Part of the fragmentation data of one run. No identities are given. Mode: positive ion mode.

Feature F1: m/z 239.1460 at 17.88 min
mz: 239.1429, 163.0767, 197.0948, 105.0360, 155.0424, 127.0481, 152.0789, 128.0319, 84.0835, 170.0775, 155.0895, 197.1431, 88.1246, 89.1138, 110.0256, 113.0636, 180.0677, 169.0997
I(rel): 100, 25, 22, 16, 10, 8, 7, 7, 6, 5, 5, 4, 3, 3, 2, 2, 2, 2

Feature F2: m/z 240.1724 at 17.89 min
mz: 127.0865, 149.0221, 85.0417, 198.1187, 195.1211, 223.1179, 198.0880, 180.0777, 180.9724, 156.0779, 177.0773, 73.0309, 164.0798, 182.0895, 157.0976, 155.1169, 84.0853, 198.0950
I(rel): 100, 59, 54, 50, 35, 29, 26, 19, 17, 16, 15, 13, 13, 13, 12, 11, 11, 10

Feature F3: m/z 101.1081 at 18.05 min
mz: 101.1087, 59.0633, 56.0625, 84.0906, 60.0495, 82.9999
I(rel): 100, 48, 5, 5, 3, 2

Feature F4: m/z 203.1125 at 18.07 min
mz: 143.0545, 83.0002, 101.0103, 125.0469, 203.1114, 143.0163, 173.1055, 142.9383, 111.0034, 185.0410, 101.9520, 143.0261, 128.9516, 101.9691
I(rel): 100, 95, 85, 24, 17, 11, 10, 9, 8, 7, 7, 4, 4, 4

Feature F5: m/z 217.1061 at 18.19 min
mz: 98.9763, 217.1053, 158.0130, 157.0181, 200.1028, 114.9171, 139.0060
I(rel): 100, 63, 38, 26, 12, 12, 8

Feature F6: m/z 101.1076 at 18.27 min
mz: 101.1094, 59.0643, 56.0621, 84.0886
I(rel): 100, 65, 7, 3

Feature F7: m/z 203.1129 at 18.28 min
mz: 101.0097, 82.9999, 143.0563, 203.1127, 143.0125, 161.9680, 102.0924
I(rel): 100, 99, 68, 35, 29, 16, 3

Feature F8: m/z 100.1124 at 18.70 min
mz: 100.1139, 55.0586, 83.0874, 53.0421, 59.0608
I(rel): 100, 100, 69, 6, 4

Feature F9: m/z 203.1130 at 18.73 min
mz: 82.9982, 143.0565, 203.1142, 101.0079, 83.0065, 161.0970, 143.0255
I(rel): 100, 75, 44, 35, 17, 8, 4

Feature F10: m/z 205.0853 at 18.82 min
mz: 84.9966, 103.0072, 145.0502, 169.9670, 127.9565, 170.9636, 186.9959, 145.0163, 149.0234, 163.9707, 128.9573
I(rel): 100, 84, 57, 46, 45, 37, 32, 23, 17, 6, 5

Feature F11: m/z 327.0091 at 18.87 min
mz: 98.9849, 327.0072, 251.0008, 174.9909, 215.0255, 152.0613, 168.0569, 251.0500, 228.0903, 153.0667, 226.0827, 151.0535, 233.0374, 80.9757, 128.9541, 220.8871, 77.0374, 266.9940
I(rel): 100, 72, 52, 43, 20, 19, 14, 13, 11, 9, 7, 6, 6, 5, 5, 5, 5, 4

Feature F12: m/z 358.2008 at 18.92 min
mz: 341.0947, 256.9665, 358.1996, 313.1356, 165.0687, 228.0929, 152.0627, 298.9490, 229.0390
I(rel): 100, 16, 15, 5, 4, 4, 4, 4, 3

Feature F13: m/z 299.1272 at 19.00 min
mz: 187.0017, 130.9395, 299.1268, 243.0635, 180.9804, 96.9523, 216.9500, 158.9970, 98.9792, 239.0302, 178.9738, 152.9117, 240.0158, 198.1065, 153.0132
I(rel): 100, 84, 82, 40, 26, 17, 9, 9, 8, 5, 5, 4, 4, 4, 3

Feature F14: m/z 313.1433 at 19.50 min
mz: 149.0239, 91.0555, 313.1433, 205.0859, 239.0657
I(rel): 100, 76, 56, 30, 5

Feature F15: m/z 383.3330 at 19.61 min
mz: 383.3314, 322.9894, 130.9320, 172.9791, 218.9491, 174.9219, 325.2861, 278.9692, 112.9239, 216.9728, 190.9878, 218.9145, 338.9997, 322.9596, 256.9627, 88.1155, 59.0617, 234.9812
I(rel): 100, 11, 10, 6, 4, 4, 3, 2, 2, 2, 2, 2, 2, 2, 1, 1, 1, 1

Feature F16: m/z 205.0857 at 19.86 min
mz: 84.9963, 145.0530, 205.0833, 186.9900, 103.0066, 169.9679, 160.9516, 128.9580, 145.0179, 187.9969, 144.0643, 143.0547, 98.9731, 118.0898, 163.9630, 83.0021, 54.9416, 163.0592
I(rel): 100, 87, 80, 68, 62, 54, 53, 47, 33, 31, 27, 27, 17, 12, 11, 10, 8, 7

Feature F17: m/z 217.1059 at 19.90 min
mz: 98.9771, 157.0158, 217.1029, 158.0117, 54.9891, 99.0105, 155.0741
I(rel): 100, 55, 47, 21, 15, 7, 6

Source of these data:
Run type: pooled QC
Method: positive mode
Data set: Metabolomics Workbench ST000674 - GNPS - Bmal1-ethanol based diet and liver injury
